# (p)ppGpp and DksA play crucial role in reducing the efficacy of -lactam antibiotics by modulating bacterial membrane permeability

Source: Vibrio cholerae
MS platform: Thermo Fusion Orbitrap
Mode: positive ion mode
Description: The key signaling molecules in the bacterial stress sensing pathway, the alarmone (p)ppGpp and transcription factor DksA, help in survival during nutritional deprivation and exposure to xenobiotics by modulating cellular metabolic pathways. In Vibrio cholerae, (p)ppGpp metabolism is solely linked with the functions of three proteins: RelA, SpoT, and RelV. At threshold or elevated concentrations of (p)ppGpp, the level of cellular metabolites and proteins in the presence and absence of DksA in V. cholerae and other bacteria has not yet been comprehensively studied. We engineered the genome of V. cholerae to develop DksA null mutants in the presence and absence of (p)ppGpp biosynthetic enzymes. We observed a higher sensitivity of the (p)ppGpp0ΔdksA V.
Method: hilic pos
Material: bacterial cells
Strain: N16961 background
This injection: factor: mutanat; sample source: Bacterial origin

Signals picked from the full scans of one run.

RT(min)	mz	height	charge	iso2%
2.80	143.1179	3.1e4	-	-
2.80	869.0808	2.8e4	-	-
2.80	823.0675	2.6e4	-	-
2.80	825.0634	1.9e4	-	-
2.80	871.5765	1.6e4	-	-
2.80	926.0783	8.5e3	-	-
2.80	115.1231	6.7e3	-	-
2.80	559.0499	6.6e3	-	-
2.80	504.0487	5.7e3	-	-
2.80	564.0223	5.4e3	-	-
2.80	420.3190	5.3e3	-	-
2.83	472.5555	6.5e4	-	-
2.83	366.5490	6.5e4	-	-
2.83	392.0520	4.3e4	-	-
2.83	474.5525	4.1e4	1	-
2.83	552.5588	3.5e4	-	-
2.83	713.5663	3.3e4	-	-
2.83	708.0730	3.2e4	-	-
2.83	978.0833	2.1e4	-	-
2.83	90.0608	2.0e4	-	-
2.83	555.5544	1.8e4	-	-
2.83	525.5590	1.7e4	-	-
2.83	666.0544	1.6e4	-	-
2.83	527.5561	1.3e4	-	-
2.83	710.5706	1.2e4	-	-
2.83	231.1703	1.1e4	-	-
2.83	422.5478	1.0e4	-	-
2.83	415.5582	7.1e3	-	-
2.83	878.5671	6.8e3	-	-
2.83	978.5824	5.4e3	-	-
2.86	442.0597	7.2e4	-	-
2.86	344.0414	5.8e4	-	-
2.86	397.0447	3.5e4	-	-
2.86	312.5472	2.7e4	-	-
2.86	548.0661	2.5e4	-	-
2.86	73.0343	1.5e4	-	-
2.86	105.0902	1.1e4	-	-
2.86	284.0471	1.1e4	-	-
2.86	613.0519	1.1e4	-	-
2.86	507.0455	7.6e3	-	-
2.86	399.0418	7.2e3	-	-
2.86	712.8409	5.7e3	-	-
2.86	711.3070	5.2e3	-	-
2.86	612.0525	5.1e3	-	-
2.86	391.2846	4.6e3	-	-
2.88	495.0629	6.3e4	-	-
2.88	656.0698	6.3e4	-	-
2.88	473.5540	5.3e4	-	-
2.88	604.0651	4.7e4	-	-
2.88	420.5507	4.2e4	-	-
2.88	417.5552	3.9e4	-	-
2.88	980.0803	3.6e4	-	-
2.88	470.5585	3.5e4	-	-
2.88	712.5674	2.5e4	-	-
2.88	291.0382	2.3e4	-	-
2.88	661.0617	1.5e4	-	-
2.88	977.0850	1.5e4	-	-
2.88	236.0379	1.0e4	-	-
2.88	925.0804	9.6e3	-	-
2.88	251.0674	8.7e3	-	-
2.88	687.5642	7.1e3	-	-
2.88	822.0680	6.2e3	-	-
2.88	795.5669	5.6e3	-	-
2.91	419.5522	5.4e4	-	-
2.91	418.5537	5.4e4	-	-
2.91	557.0528	4.7e4	-	-
2.91	549.0647	4.6e4	-	-
2.91	553.5572	3.0e4	-	-
2.91	394.0489	2.8e4	-	-
2.91	979.0817	2.7e4	-	-
2.91	554.5557	2.5e4	-	-
2.91	421.5494	2.2e4	-	-
2.91	313.5457	2.2e4	-	-
2.91	310.5502	2.0e4	-	-
2.91	390.0550	1.8e4	-	-
2.91	526.5574	1.6e4	-	-
2.91	815.0790	1.2e4	-	-
2.91	396.0456	9.9e3	-	-
2.91	137.1074	9.1e3	-	-
2.91	577.5634	6.5e3	-	-
2.91	737.5719	5.9e3	-	-
2.94	102.1278	2.6e4	-	-
2.94	720.0188	2.4e4	-	-
2.94	722.0157	1.7e4	-	-
2.94	343.0057	7.5e3	-	-
2.94	288.0054	5.8e3	-	-
2.94	164.0567	5.6e3	-	-
2.94	683.5700	4.6e3	-	-
2.97	175.0900	2.9e4	-	-
2.97	377.1457	2.0e4	1	-
2.97	356.9826	1.8e4	-	-
2.97	793.5700	9.8e3	-	-
2.97	820.0720	9.1e3	-	-
2.97	617.5252	8.5e3	-	-
2.97	618.5235	7.9e3	-	-
2.97	992.5425	5.4e3	-	-
2.97	956.5723	4.7e3	-	-
3.00	664.0576	4.9e4	-	-
3.00	303.9793	1.4e4	-	-
3.00	929.0737	8.4e3	-	-
3.00	158.9811	7.6e3	-	-
3.00	614.5294	7.4e3	-	-
3.00	126.0374	6.3e3	-	-
3.00	472.0554	6.3e3	-	-
3.00	481.0231	6.0e3	-	-
3.03	88.0637	5.4e4	-	-
3.03	562.5250	4.5e4	-	-
3.03	166.1227	1.8e4	-	-
3.03	452.0449	1.5e4	-	-
3.03	197.9728	1.0e4	-	-
3.03	517.9894	8.2e3	-	-
3.03	184.1332	7.6e3	-	-
3.03	724.0138	7.1e3	-	-
3.03	431.0157	6.8e3	-	-
3.03	712.8282	5.8e3	-	-
3.03	118.0863	4.7e3	-	-
3.03	710.8320	4.5e3	-	-
3.03	367.0476	4.5e3	-	-
3.06	365.5505	7.2e4	-	-
3.06	363.5534	3.6e4	-	-
3.06	367.5475	3.3e4	-	-
3.06	714.5636	2.2e4	-	-
3.06	348.5151	9.0e3	-	-
3.06	602.0676	7.9e3	-	-
3.06	395.2929	5.5e3	-	-
3.06	250.9761	4.6e3	-	-
3.08	817.0767	2.9e4	-	-
3.08	610.0562	2.2e4	-	-
3.08	551.5599	2.2e4	-	-
3.08	578.5624	8.2e3	-	-
3.08	719.5382	6.1e3	-	-
3.08	466.9834	5.2e3	-	-
3.08	930.0732	4.9e3	-	-
3.08	170.9577	4.3e3	-	-
3.11	718.1545	9.8e3	-	-
3.11	523.5617	8.5e3	-	-
3.11	657.0672	7.8e3	-	-
3.11	720.1730	7.5e3	-	-
3.11	241.2036	6.4e3	-	-
3.11	981.5781	5.8e3	-	-
3.11	982.5762	5.7e3	-	-
3.11	931.0722	5.7e3	-	-
3.14	611.0545	3.2e4	-	-
3.14	879.0661	2.4e4	-	-
3.14	113.1074	2.1e4	-	-
3.14	601.0690	1.7e4	-	-
3.14	502.0517	1.4e4	-	-
3.14	579.5602	1.1e4	-	-
3.14	496.0610	7.2e3	-	-
3.14	724.0481	4.4e3	-	-
3.17	505.0481	3.0e4	-	-
3.17	659.0640	1.4e4	-	-
3.17	877.5693	1.2e4	-	-
3.17	168.9607	6.4e3	-	-
3.17	740.9852	5.1e3	-	-
3.17	741.5652	5.0e3	-	-
3.20	500.0548	3.0e4	-	-
3.20	311.5487	2.7e4	-	-
3.20	307.9735	1.4e4	-	-
3.20	606.5613	1.0e4	-	-
3.20	484.0186	9.9e3	-	-
3.20	976.0864	6.8e3	-	-
3.20	180.0376	5.8e3	-	-
3.20	351.5107	5.4e3	-	-
3.20	143.0639	5.4e3	-	-
3.20	369.5449	5.0e3	-	-
3.23	156.9840	2.3e4	-	-
3.23	928.0759	8.9e3	-	-
3.23	290.0025	8.5e3	-	-
3.23	713.3047	7.0e3	-	-
3.23	115.9575	5.4e3	-	-
3.23	715.3016	5.0e3	-	-
3.26	566.5190	1.5e4	-	-
3.26	91.9665	1.2e4	-	-
3.29	360.1952	3.8e4	-	-
3.29	245.1860	3.5e4	-	-
3.29	259.1288	1.1e4	-	-
3.29	234.1336	6.6e3	-	-
3.29	95.0241	4.8e3	-	-
3.32	217.1547	6.8e4	-	-
3.32	327.0936	6.5e4	-	-
3.32	176.0376	3.6e4	-	-
3.32	74.0602	2.8e4	-	-
3.32	173.0921	2.0e4	-	-
3.32	342.2388	1.5e4	-	-
3.32	572.9896	1.5e4	-	-
3.32	573.9883	1.2e4	-	-
3.32	271.0748	1.0e4	-	-
3.32	627.9906	9.4e3	-	-
3.32	72.0809	8.6e3	-	-
3.32	128.0707	6.6e3	-	-
3.32	625.9937	5.9e3	-	-
3.32	271.2268	5.8e3	-	-
3.32	172.1696	5.3e3	-	-
3.32	287.2217	5.0e3	-	-
3.32	187.1077	4.8e3	-	-
3.34	758.9200	5.7e4	-	-
3.34	750.9316	4.7e4	-	-
3.34	380.1313	3.0e4	-	-
3.34	760.9171	2.6e4	-	-
3.34	159.1128	2.5e4	-	-
3.34	141.1023	2.5e4	-	-
3.34	738.9517	1.8e4	-	-
3.34	736.9545	1.7e4	-	-
3.34	740.9489	1.5e4	-	-
3.34	748.9348	1.2e4	-	-
3.34	763.8751	1.2e4	-	-
3.34	259.1038	1.2e4	-	-
3.34	762.9141	1.1e4	-	-
3.34	427.2917	9.5e3	-	-
3.34	734.9578	9.4e3	-	-
3.34	323.2987	7.6e3	-	-
3.34	394.6493	6.3e3	-	-
3.34	260.1856	5.9e3	-	-
3.34	129.1023	5.6e3	-	-
3.34	132.0656	5.5e3	-	-
3.34	151.0965	5.2e3	-	-
3.34	170.0964	5.0e3	-	-
3.34	280.1625	4.8e3	-	-
3.34	116.0707	4.4e3	-	-
3.34	115.0754	4.3e3	-	-
3.37	775.8552	7.0e4	-	-
3.37	777.8521	6.3e4	-	-
3.37	773.8579	5.6e4	-	-
3.37	779.8494	4.0e4	-	-
3.37	798.7817	3.8e4	-	-
3.37	794.7873	3.1e4	-	-
3.37	771.8609	2.8e4	-	-
3.37	800.7788	2.2e4	-	-
3.37	759.8811	2.1e4	-	-
3.37	761.8781	1.9e4	-	-
3.37	780.8104	1.8e4	-	-
3.37	781.8467	1.7e4	-	-
3.37	757.8841	1.7e4	-	-
3.37	778.8135	1.6e4	-	-
3.37	782.8075	1.6e4	-	-
3.37	184.1445	1.1e4	-	-
3.37	111.0554	1.1e4	-	-
3.37	224.0778	8.7e3	-	-
3.37	864.5282	6.8e3	-	-
3.37	797.7455	4.9e3	-	-
3.40	379.1977	1.6e4	-	-
3.40	326.1477	1.3e4	-	-
3.40	590.7948	9.0e3	-	-
3.40	841.6019	5.7e3	-	-
3.40	648.7537	5.1e3	-	-
3.43	566.1705	4.7e4	-	-
3.43	168.0656	3.7e4	-	-
3.43	318.2024	3.4e4	-	-
3.43	144.0656	3.0e4	-	-
3.43	304.2999	3.0e4	-	-
3.43	274.2742	2.5e4	-	-
3.43	460.2695	1.9e4	-	-
3.43	403.2553	1.4e4	-	-
3.43	373.2447	1.3e4	-	-
3.43	216.0980	8.2e3	-	-
3.43	137.0648	8.1e3	-	-
3.43	461.2432	6.0e3	-	-
3.46	453.1675	5.1e4	1	-
3.46	162.0584	3.8e4	-	-
3.46	328.2231	2.6e4	1	-
3.46	330.3367	1.8e4	-	-
3.46	421.3173	1.3e4	-	-
3.46	413.2760	7.1e3	-	-
3.46	264.2533	4.9e3	-	-
3.49	346.2224	4.1e4	-	-
3.49	294.1448	1.8e4	-	-
3.49	318.1912	8.5e3	-	-
3.49	578.1260	7.6e3	-	-
3.49	660.7327	6.5e3	-	-
3.49	422.9279	6.5e3	-	-
3.49	383.9774	5.2e3	-	-
3.52	285.0830	5.7e4	1	-
3.52	392.2181	4.9e4	1	-
3.52	434.3127	4.1e4	-	-
3.52	270.0854	3.8e4	-	-
3.52	266.0885	2.0e4	-	-
3.52	226.0822	1.9e4	-	-
3.52	377.2628	1.4e4	-	-
3.52	588.7976	1.4e4	-	-
3.52	110.0350	1.2e4	-	-
3.52	535.1532	1.0e4	-	-
3.52	314.0917	9.7e3	-	-
3.52	345.2133	9.1e3	-	-
3.52	780.9483	7.3e3	-	-
3.52	688.4910	5.1e3	-	-
3.55	390.1620	2.3e4	-	-
3.55	604.7715	2.0e4	-	-
3.55	397.1837	1.8e4	-	-
3.55	454.9091	1.6e4	-	-
3.55	284.0989	1.6e4	-	-
3.55	492.8649	1.0e4	-	-
3.55	137.0253	9.7e3	-	-
3.55	991.0702	9.2e3	-	-
3.55	137.4732	8.4e3	-	-
3.55	384.9718	7.6e3	-	-
3.55	498.8909	6.8e3	-	-
3.55	305.6194	6.7e3	-	-
3.55	591.1195	6.6e3	-	-
3.55	752.6363	6.2e3	-	-
3.55	175.0017	5.5e3	-	-
3.55	370.1626	5.0e3	-	-
3.55	306.1462	4.7e3	-	-
3.55	416.9443	4.5e3	-	-
3.58	314.1459	7.0e4	1	-
3.58	559.1508	5.7e4	1	-
3.58	344.9998	5.7e4	1	14
3.58	418.9325	5.6e4	1	54
3.58	305.0283	4.8e4	1	-
3.58	649.0572	4.7e4	1	55
3.58	308.0412	4.3e4	-	-
3.58	530.8389	3.1e4	-	-
3.58	528.8417	2.8e4	-	-
3.58	512.8677	2.7e4	-	-
3.58	514.8650	2.7e4	-	-
3.58	707.0158	2.6e4	1	68
3.58	917.1383	2.4e4	1	52
3.58	532.8365	1.8e4	-	-
3.58	597.1069	1.8e4	-	-
3.58	662.7302	1.4e4	-	-
3.58	456.9065	1.4e4	-	-
3.58	606.7689	1.4e4	-	-
3.58	678.7042	1.3e4	-	-
3.58	664.7272	1.2e4	-	-
3.58	680.7012	1.1e4	-	-
3.58	328.1382	1.1e4	-	-
3.58	445.9514	1.1e4	-	-
3.58	726.9844	1.1e4	-	-
3.58	515.1747	1.1e4	-	-
3.58	137.0653	1.1e4	-	-
3.58	602.7742	1.0e4	-	-
3.58	782.9458	1.0e4	-	-
3.58	856.8779	1.0e4	-	-
3.58	586.8002	9.5e3	-	-
3.58	872.8523	9.4e3	-	-
3.58	119.0353	9.1e3	-	-
3.58	494.8622	8.9e3	-	-
3.58	443.2864	8.3e3	-	-
3.58	993.0675	6.8e3	-	-
3.58	901.1640	6.4e3	-	-
3.58	404.9560	5.8e3	-	-
3.58	854.8806	5.8e3	-	-
3.58	682.6987	5.7e3	-	-
3.58	553.1638	5.7e3	-	-
3.58	458.9038	5.7e3	-	-
3.58	646.7563	5.6e3	-	-
3.58	307.1098	5.5e3	-	-
3.58	109.0761	5.4e3	-	-
3.58	858.8753	5.4e3	-	-
3.58	874.8492	5.3e3	-	-
3.58	946.7845	4.5e3	-	-
3.58	262.1802	4.3e3	-	-
3.61	365.0026	5.1e4	1	40
3.61	722.9898	4.6e4	1	91
3.61	613.0806	4.1e4	1	18
3.61	313.1254	2.2e4	-	-
3.61	798.9198	1.9e4	-	-
3.61	633.0834	1.8e4	-	-
3.61	516.8621	1.7e4	-	-
3.61	325.1256	1.5e4	-	-
3.61	796.9225	1.5e4	-	-
3.61	137.0263	1.4e4	-	-
3.61	322.0549	1.2e4	-	-
3.61	402.9585	1.1e4	-	-
3.61	573.1093	1.1e4	-	-
3.61	242.1387	1.1e4	-	-
3.61	438.9352	1.0e4	-	-
3.61	304.0445	9.8e3	-	-
3.61	440.9325	9.2e3	-	-
3.61	800.9171	9.1e3	-	-
3.61	404.1426	8.9e3	-	-
3.61	651.0369	8.5e3	-	-
3.61	269.0328	6.8e3	-	-
3.61	137.1400	5.9e3	-	-
3.61	870.8547	5.7e3	-	-
3.61	764.3487	5.2e3	-	-
3.61	271.0882	5.0e3	-	-
3.61	711.0107	4.6e3	-	-
3.64	231.1703	4.7e4	1	-
3.64	258.0739	2.8e4	-	-
3.64	323.0389	2.2e4	-	-
3.64	329.0258	1.6e4	-	-
3.64	496.8939	6.9e3	-	-
3.64	635.0807	6.4e3	-	-
3.64	137.0285	6.3e3	-	-
3.67	608.7662	5.0e3	-	-
3.70	407.9957	1.3e4	-	-
3.70	203.0855	6.2e3	-	-
3.70	534.8339	4.9e3	-	-
3.73	420.1375	6.6e4	1	-
3.73	458.0935	5.2e4	-	-
3.73	316.1326	2.2e4	-	-
3.73	203.1390	1.4e4	-	-
3.73	442.1196	1.2e4	-	-
3.76	304.1868	2.6e4	-	-
3.76	389.2395	1.7e4	-	-
3.76	309.0613	9.6e3	-	-
3.76	358.2073	6.0e3	-	-
3.76	216.1595	4.6e3	-	-
3.76	116.0707	4.3e3	-	-
